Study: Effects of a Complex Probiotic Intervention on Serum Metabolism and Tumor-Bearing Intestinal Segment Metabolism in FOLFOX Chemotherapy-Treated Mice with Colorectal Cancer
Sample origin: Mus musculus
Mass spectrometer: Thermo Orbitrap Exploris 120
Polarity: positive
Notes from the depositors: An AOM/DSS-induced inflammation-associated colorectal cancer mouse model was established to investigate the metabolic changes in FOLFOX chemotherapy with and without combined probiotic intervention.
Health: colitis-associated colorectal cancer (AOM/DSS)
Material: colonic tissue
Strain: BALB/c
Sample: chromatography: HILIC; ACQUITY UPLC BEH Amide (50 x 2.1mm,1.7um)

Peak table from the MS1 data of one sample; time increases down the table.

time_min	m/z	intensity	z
1.16	495.062	2.4e5	-
1.16	339.047	2.1e5	-
1.16	981.078	2.1e5	1
1.16	417.554	1.8e5	-
1.16	1112.586	1.8e5	-
1.16	420.550	1.7e5	-
1.16	873.572	1.5e5	1
1.16	979.079	1.5e5	-
1.16	1035.077	1.3e5	-
1.16	654.072	1.2e5	-
1.16	341.044	1.1e5	-
1.16	549.064	1.1e5	-
1.16	563.522	1.1e5	-
1.16	835.101	1.1e5	-
1.16	291.038	1.0e5	-
1.17	287.044	1.7e6	-
1.17	716.062	1.4e6	-
1.17	342.044	1.4e6	-
1.17	721.054	1.3e6	1
1.17	1194.089	1.1e6	1
1.17	79.230	1.1e6	-
1.17	552.059	1.1e6	-
1.17	444.056	9.4e5	1
1.17	79.008	9.4e5	-
1.17	553.058	9.4e5	-
1.17	874.072	9.3e5	1
1.17	554.056	9.0e5	1
1.17	873.074	8.6e5	-
1.17	79.452	8.5e5	-
1.17	660.063	8.3e5	1
1.17	872.076	8.1e5	-
1.17	658.066	7.4e5	1
1.17	391.053	7.3e5	-
1.17	393.050	7.3e5	-
1.17	1190.094	6.4e5	1
1.17	871.077	5.5e5	-
1.17	79.674	4.8e5	-
1.17	609.057	3.7e5	1
1.17	819.072	3.3e5	-
1.17	821.069	3.1e5	-
1.17	389.056	3.0e5	-
1.17	604.064	3.0e5	-
1.17	503.051	3.0e5	-
1.17	1188.096	2.9e5	-
1.17	450.047	2.8e5	-
1.17	419.551	2.7e5	-
1.17	664.057	2.7e5	-
1.17	1193.090	2.6e5	-
1.17	817.074	2.6e5	-
1.17	418.553	2.4e5	-
1.17	1113.585	2.3e5	1
1.17	230.046	2.1e5	-
1.17	980.079	1.9e5	-
1.17	79.896	1.9e5	-
1.17	714.981	1.6e5	-
1.17	869.080	1.6e5	-
1.17	713.566	1.5e5	1
1.17	872.575	1.5e5	-
1.17	365.550	1.5e5	-
1.17	473.553	1.4e5	-
1.17	978.081	1.3e5	-
1.17	472.555	1.3e5	-
1.17	364.551	1.2e5	-
1.17	366.548	1.2e5	-
1.17	397.044	1.1e5	-
1.17	337.050	1.1e5	-
1.18	173.085	1.9e5	-
1.18	471.556	1.5e5	-
1.18	714.997	1.5e5	-
1.18	712.567	1.1e5	-
1.23	1186.100	1.3e5	-
1.23	825.064	1.1e5	-
1.24	1196.085	1.1e6	1
1.24	1192.092	1.1e6	-
1.24	115.063	3.0e5	-
1.24	496.420	2.7e5	1
1.24	452.394	1.7e5	-
1.24	610.183	1.1e5	-
1.24	571.460	1.1e5	-
1.25	119.035	1.4e6	-
1.25	227.970	6.3e5	-
1.25	110.035	3.4e5	-
1.25	243.944	3.0e5	-
1.25	482.404	2.8e5	1
1.25	211.996	2.8e5	-
1.25	160.061	2.7e5	-
1.25	567.142	2.4e5	-
1.25	348.035	1.9e5	-
1.25	510.451	1.8e5	-
1.25	255.944	1.4e5	-
1.25	512.415	1.1e5	-
1.25	94.040	1.1e5	-
1.26	180.032	1.9e6	-
1.26	154.072	5.1e5	-
1.26	823.066	2.3e5	-
1.26	136.038	1.4e5	-
1.26	556.442	1.4e5	-
1.26	815.079	1.2e5	-
1.26	251.101	1.2e5	-
1.26	179.063	1.1e5	-
